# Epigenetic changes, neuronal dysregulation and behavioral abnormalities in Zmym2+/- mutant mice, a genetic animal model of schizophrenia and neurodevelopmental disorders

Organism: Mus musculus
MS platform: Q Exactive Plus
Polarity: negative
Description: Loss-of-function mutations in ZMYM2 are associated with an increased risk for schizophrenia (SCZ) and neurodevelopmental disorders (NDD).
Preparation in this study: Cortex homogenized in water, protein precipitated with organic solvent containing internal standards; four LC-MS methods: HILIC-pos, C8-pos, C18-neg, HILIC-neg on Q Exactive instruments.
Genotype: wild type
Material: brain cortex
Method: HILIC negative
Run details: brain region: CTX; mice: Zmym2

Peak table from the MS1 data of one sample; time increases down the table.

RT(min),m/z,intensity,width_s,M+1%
0.35,101.036,7.0e5,1,-
0.35,85.041,4.5e5,1,-
0.35,115.921,4.0e5,11,-
0.35,88.041,3.0e5,1,-
0.35,112.016,2.6e5,1,-
0.35,127.026,1.7e5,1,-
0.35,99.020,1.6e5,1,-
0.35,110.000,1.5e5,4,-
0.35,84.020,1.5e5,1,-
0.36,112.052,7.2e5,1,-
0.36,158.057,1.2e5,2,-
0.36,121.030,1.2e5,5,-
0.36,97.988,8.4e5,1,-
0.36,100.934,3.5e5,1,-
0.36,123.057,2.6e5,2,-
0.37,116.929,5.5e5,9,-
0.37,134.000,2.2e5,1,-
0.37,110.993,1.3e5,2,-
0.37,95.997,2.8e5,1,-
0.38,78.967,2.1e5,3,-
0.38,109.996,2.1e5,9,-
0.38,91.985,1.4e5,8,-
0.38,176.984,1.4e5,27,-
0.38,97.988,8.3e5,2,-
0.38,100.934,3.6e5,1,-
0.38,77.970,2.9e5,8,-
0.38,123.012,1.2e6,3,9
0.38,73.030,2.6e5,2,-
0.38,194.940,1.2e5,42,-
0.40,100.934,4.0e5,2,-
0.40,95.997,3.8e5,2,-
0.40,73.030,2.5e5,2,-
0.40,136.937,2.0e5,10,-
0.41,173.958,4.8e5,4,-
0.43,123.012,1.0e6,4,-
0.43,97.988,8.8e5,3,-
0.43,182.979,4.9e5,41,-
0.43,134.000,2.4e5,4,-
0.44,176.043,7.1e5,6,-
0.44,100.934,3.7e5,2,-
0.44,95.997,3.1e5,2,-
0.44,141.017,9.7e5,6,-
0.45,158.912,6.8e5,105,-
0.46,215.005,1.4e5,42,-
0.46,99.006,1.9e5,7,-
0.47,173.958,5.1e5,4,-
0.47,123.056,2.9e5,5,-
0.47,73.030,2.5e5,4,-
0.48,97.988,8.6e5,4,-
0.49,123.012,8.6e5,2,-
0.49,100.934,3.4e5,4,-
0.49,95.997,2.9e5,4,-
0.50,73.030,2.6e5,2,-
0.50,201.989,1.9e5,42,-
0.51,89.024,3.7e5,10,-
0.51,170.960,3.1e5,42,-
0.51,121.944,1.3e5,24,-
0.52,123.056,2.9e5,4,-
0.53,136.937,1.4e5,2,-
0.53,73.029,2.4e5,2,-
0.54,77.970,1.9e5,7,-
0.54,123.012,7.4e5,3,-
0.54,174.059,1.2e5,12,16
0.56,97.988,8.9e5,3,-
0.56,95.997,3.8e5,2,-
0.56,100.934,3.3e5,1,-
0.56,73.030,2.5e5,2,-
0.56,134.000,2.4e5,10,10
0.56,136.937,2.0e5,12,-
0.57,99.006,2.0e5,4,-
0.57,202.986,1.4e5,42,-
0.58,155.010,1.1e6,14,-
0.59,100.934,3.2e5,20,-
0.59,105.046,1.5e5,17,-
0.59,187.973,5.8e5,42,-
0.60,123.012,7.7e5,3,-
0.60,169.963,4.9e5,20,-
0.61,95.997,3.1e5,6,-
0.62,156.952,1.2e5,42,-
0.62,141.017,1.2e6,13,-
0.62,134.000,2.7e5,44,-
0.62,90.986,1.3e6,1,-
0.62,292.892,2.5e5,41,-
0.63,155.010,1.0e6,6,-
0.65,112.052,6.8e5,9,-
0.65,143.992,1.6e5,40,-
0.65,155.947,8.5e5,23,-
0.66,90.986,1.5e6,3,-
0.66,267.036,2.2e5,43,-
0.66,77.970,1.9e5,27,-
0.66,276.943,1.6e5,41,-
0.68,141.017,1.2e6,2,-
0.68,123.057,2.7e5,2,-
0.68,257.047,1.3e5,42,-
0.69,299.063,2.1e5,43,-
0.69,97.988,9.3e5,3,-
0.69,98.025,1.2e5,32,-
0.70,89.024,4.0e5,13,-
0.70,90.986,1.5e6,1,-
0.71,94.981,1.1e6,10,-
0.71,123.012,6.7e5,9,-
0.71,119.947,2.8e5,41,-
0.71,95.997,2.8e5,2,-
0.72,99.006,1.9e5,2,-
0.74,112.052,5.3e5,8,-
0.74,95.997,3.0e5,3,-
0.74,73.030,2.7e5,3,-
0.75,141.017,1.1e6,4,-
0.76,123.056,2.8e5,1,-
0.76,174.059,1.3e5,11,-
0.76,97.988,8.7e5,4,-
0.76,188.971,4.2e5,42,-
0.77,169.963,4.1e5,6,-
0.77,285.047,6.2e5,43,-
0.77,204.971,1.5e5,41,-
0.78,253.021,3.6e5,42,-
0.79,73.030,2.5e5,2,-
0.79,173.958,6.2e5,22,-
0.79,116.973,1.9e5,39,-
0.82,73.030,2.7e5,2,-
0.83,94.981,1.0e6,14,-
0.83,123.012,5.6e5,6,-
0.83,169.963,4.6e5,16,-
0.83,90.986,1.3e6,4,-
0.83,95.997,3.1e5,3,-
0.83,97.988,8.7e5,4,-
0.83,123.057,2.8e5,6,-
0.83,233.924,1.5e5,41,-
0.85,136.937,1.5e5,17,-
0.87,90.986,1.2e6,2,-
0.87,95.997,2.8e5,2,-
0.88,97.988,8.8e5,8,-
0.88,123.057,2.8e5,2,-
0.89,112.052,5.8e5,8,-
0.90,123.057,2.7e5,1,11
0.91,155.947,8.8e5,14,-
0.92,123.056,2.5e5,1,-
0.93,90.986,1.1e6,1,-
0.93,155.010,9.9e5,7,-
0.93,123.012,5.5e5,6,-
0.93,246.941,2.9e5,42,-
0.93,113.022,1.7e5,41,-
0.93,184.025,1.3e5,86,-
0.94,232.925,8.3e5,42,-
0.95,95.997,3.5e5,6,-
0.96,123.057,2.7e5,4,-
0.97,174.955,4.2e5,42,-
0.98,97.988,8.8e5,3,-
0.99,90.986,1.2e6,4,-
0.99,123.012,4.6e5,5,-
0.99,95.997,3.1e5,2,-
0.99,254.961,1.7e5,41,-
0.99,283.265,7.4e5,15,23
1.00,100.934,2.8e5,6,-
1.00,701.540,1.7e5,4,55
1.00,358.947,1.2e5,37,-
1.01,97.988,8.6e5,3,-
1.01,703.555,6.5e5,5,51
1.01,675.525,1.7e5,4,40
1.02,73.030,2.6e5,7,-
1.02,99.006,2.0e5,11,-
1.02,123.057,3.0e5,4,-
1.02,165.041,1.6e5,5,-
1.03,173.958,5.0e5,3,-
1.03,625.519,7.7e5,3,44
1.03,100.934,2.9e5,4,-
1.03,600.515,1.9e5,3,43
1.04,627.535,8.3e5,3,-
1.04,598.498,1.9e5,3,-
1.04,91.022,1.2e5,7,-
1.05,628.538,3.1e5,3,25
1.05,543.297,2.3e5,7,-
1.05,281.108,6.3e5,2,12
1.05,251.098,5.2e5,2,10
1.05,263.097,3.6e5,2,12
1.05,223.029,3.3e5,7,-
1.05,233.087,2.8e5,2,11
1.05,147.068,1.4e5,2,-
1.06,97.988,8.2e5,3,-
1.06,324.291,6.7e5,3,20
1.06,298.276,4.5e5,3,16
1.06,384.313,3.1e5,6,26
1.06,95.997,2.6e5,5,-
1.06,322.276,1.5e5,3,23
1.06,370.276,1.5e5,3,26
1.06,296.260,1.4e5,3,24
1.06,239.060,1.3e5,4,-
1.07,437.292,1.4e6,7,31
1.07,562.522,1.2e6,8,38
1.07,303.233,1.1e6,3,22
1.07,564.538,1.1e6,8,39
1.07,119.017,7.7e5,47,-
1.07,277.123,4.9e5,11,13
1.07,563.354,3.5e5,3,35
1.07,309.223,3.4e5,2,19
1.07,281.249,3.3e5,15,24
1.07,461.292,2.9e5,7,34
1.07,430.297,1.3e5,2,46
1.07,415.307,1.2e5,6,-
1.07,596.527,1.2e5,7,42
1.07,221.155,3.7e5,11,19
1.07,706.639,1.6e5,9,56
1.07,358.297,1.4e5,6,-
1.07,235.122,1.3e5,5,16
1.07,208.069,2.4e5,51,-
1.08,123.057,2.7e5,2,-
1.08,94.981,6.9e5,1,-
1.10,301.167,1.2e5,8,-
1.10,228.161,1.3e5,13,18
1.11,94.981,6.2e5,2,-
1.12,98.025,1.3e5,19,-
1.12,176.043,9.9e5,50,18
1.12,97.988,9.0e5,5,-
1.12,177.040,6.6e5,60,7
1.12,193.054,4.9e5,56,8
1.12,208.073,4.2e5,54,19
1.12,99.045,1.3e5,11,-
1.13,174.059,1.9e5,11,-
1.13,293.176,8.1e5,10,24
1.13,433.297,2.2e5,9,-
1.14,129.061,8.9e5,1,-
1.14,242.177,4.3e5,11,-
1.14,236.106,3.4e5,10,-
1.14,217.003,2.9e5,10,-
1.14,406.233,1.3e5,8,-
1.14,209.067,2.2e5,53,-
1.15,95.997,3.4e5,11,-
1.15,405.229,5.2e5,9,-
1.15,202.054,1.3e5,55,-
1.16,73.030,3.1e5,2,-
1.16,127.004,1.3e5,2,-
1.16,94.981,6.0e5,6,-
1.17,345.208,1.4e5,8,-
1.17,128.055,2.3e5,2,-
1.17,175.036,1.3e5,6,-
1.18,73.029,2.8e5,1,-
1.18,115.004,7.3e5,3,-
1.19,97.988,8.7e5,2,-
1.20,155.010,1.0e6,33,-
1.21,115.004,8.0e5,1,-
1.22,130.064,6.2e5,4,-
1.23,97.988,8.5e5,1,-
1.24,115.004,1.0e6,2,-
1.24,129.020,9.6e5,4,-
1.24,125.036,2.3e5,5,-
1.24,116.072,1.2e5,116,-
1.24,73.030,3.0e5,4,-
1.24,146.025,1.3e5,10,-
1.24,97.988,8.3e5,1,-
1.25,125.036,2.6e5,2,-
1.26,89.024,6.2e5,12,-
1.26,144.046,3.6e5,8,-
1.26,72.993,1.2e5,7,-
1.27,130.064,9.3e5,3,-
1.27,111.009,3.6e5,6,-
1.27,100.934,3.1e5,5,-
1.27,97.988,8.2e5,2,-
1.27,108.996,7.9e5,4,-
1.27,173.958,3.7e5,29,-
1.27,73.030,3.1e5,1,-
1.27,121.041,2.2e5,7,-
1.27,75.009,1.9e5,8,-
1.28,130.087,1.6e5,86,-
1.29,97.988,8.0e5,2,-
1.29,129.056,1.4e5,3,-
1.29,175.025,1.4e5,13,-
1.29,130.064,1.1e6,2,-
1.30,95.997,2.8e5,2,-
1.31,76.970,1.3e6,1,-
1.31,87.009,6.5e5,13,-
1.31,73.030,3.6e5,5,-
1.31,75.009,2.5e5,3,-
1.31,72.993,1.7e5,5,-
1.31,123.012,2.2e5,3,-
1.31,121.041,1.8e5,2,-
1.32,71.014,7.3e5,7,-
1.32,115.004,1.5e6,10,-
1.32,130.064,1.5e6,2,-
1.32,76.970,1.4e6,2,-
1.32,128.055,8.8e5,6,-
1.32,150.032,1.4e5,10,-
1.33,112.052,9.1e5,8,-
1.33,85.030,5.1e5,6,-
1.33,133.051,2.0e5,11,-
1.34,99.009,9.4e5,6,-
1.34,127.004,4.5e5,13,-
1.34,95.997,3.0e5,2,-
1.34,242.087,1.5e5,13,-
1.34,117.019,1.3e5,11,-
1.34,83.014,5.1e5,15,5
1.34,75.009,2.8e5,2,-
1.34,146.018,2.8e5,11,-
1.34,123.012,2.4e5,2,-
1.34,130.058,2.2e5,10,-
1.35,112.052,9.6e5,1,-
1.35,85.030,5.6e5,1,-
1.35,125.036,3.0e5,2,-
1.35,131.065,1.4e5,9,-
1.36,89.024,7.4e5,6,-
1.36,111.009,6.4e5,6,-
1.36,95.997,2.9e5,1,-
1.37,76.970,1.3e6,3,-
1.37,165.056,1.7e5,11,-
1.37,125.036,3.2e5,1,-
1.38,128.055,1.1e6,5,-
1.38,205.036,4.7e5,12,-
1.38,142.999,2.7e5,11,10
1.38,72.993,2.0e5,3,-
1.38,241.083,1.4e6,13,-
1.38,97.988,8.6e5,6,-
1.38,111.009,7.4e5,5,7
1.38,95.997,2.9e5,7,-
1.38,133.014,1.9e5,11,-
1.38,85.030,7.3e5,3,-
1.38,101.024,5.4e5,5,-
1.38,173.009,2.6e5,13,-
1.39,73.030,3.5e5,2,-
1.39,143.035,1.4e5,12,-
1.39,130.023,1.4e5,13,-
1.40,71.014,1.1e6,8,-
1.40,76.970,1.4e6,1,-
1.41,89.024,8.6e5,3,-
1.42,76.970,1.5e6,5,-
1.42,108.996,1.0e6,10,-
1.42,94.981,5.6e5,12,-
1.42,232.925,4.8e5,25,-
1.43,97.988,8.2e5,4,-
1.43,75.009,2.5e5,3,-
1.43,112.052,1.5e6,5,-
1.43,246.941,1.4e5,30,-
1.44,73.030,3.5e5,3,-
1.46,113.024,6.5e5,5,-
1.46,85.030,8.4e5,2,-
1.46,184.062,1.4e5,9,-
1.46,71.014,1.0e6,2,-
1.46,97.988,8.1e5,1,-
1.46,227.068,7.4e5,10,11
1.46,296.083,2.3e5,8,-
1.46,123.012,2.2e5,12,-
1.46,135.066,1.2e5,11,-
1.47,89.024,1.0e6,4,-
1.47,73.029,3.2e5,2,-
1.47,134.000,2.2e5,10,-
1.48,113.024,6.6e5,2,-
1.49,626.349,2.0e5,40,-
1.50,245.078,4.8e5,12,13
1.50,132.050,1.4e5,5,-
1.50,101.024,5.8e5,3,-
1.50,123.057,1.9e5,11,-
1.50,146.966,6.9e5,15,-
1.50,193.072,3.3e5,16,12
1.51,85.030,8.7e5,4,-
1.51,111.009,2.0e5,2,-
1.51,94.981,4.6e5,4,-
1.52,113.024,8.7e5,3,-
1.52,111.016,3.5e5,2,-
1.53,75.009,1.5e5,2,-
1.53,233.155,1.4e5,4,-
1.54,85.030,8.6e5,2,-
1.55,112.017,3.8e5,7,-
1.55,100.934,2.5e5,16,-
1.56,76.970,1.2e6,2,-
1.56,71.014,1.1e6,5,-
1.56,101.024,7.2e5,2,-
1.56,95.997,3.5e5,8,-
1.57,97.988,8.8e5,6,-
1.57,73.030,3.5e5,6,-
1.58,155.010,9.1e5,2,-
1.58,123.056,2.3e5,6,-
1.59,85.030,8.7e5,3,-
1.59,131.035,3.0e5,5,-
1.60,75.009,1.6e5,3,-
1.60,94.981,4.6e5,3,-
1.61,73.030,3.2e5,1,-
1.61,75.009,1.4e5,1,-
1.63,76.970,1.2e6,1,-
1.63,147.030,7.2e5,8,7
1.63,73.030,3.6e5,3,-
1.63,126.003,1.2e5,21,-
1.63,75.009,2.0e5,3,-
1.63,255.089,1.9e5,10,-
1.64,131.035,3.0e5,4,-
1.64,97.988,8.0e5,4,-
1.64,85.030,7.9e5,5,-
1.64,95.997,2.8e5,1,-
1.64,123.056,2.7e5,4,-
1.64,71.014,1.3e6,3,-
1.64,223.083,5.5e5,12,-
1.64,149.046,3.7e5,10,11
1.64,129.019,3.6e5,3,-
1.65,101.024,9.5e5,4,-
1.65,108.996,9.3e5,2,-
1.66,76.970,1.4e6,2,-
1.66,94.981,5.4e5,3,-
1.66,119.035,4.0e5,8,-
1.66,147.066,2.5e5,16,-
1.67,223.028,4.6e5,10,-
1.67,258.056,1.3e5,14,-
1.67,89.024,1.5e6,11,-
1.67,165.077,1.4e6,17,8
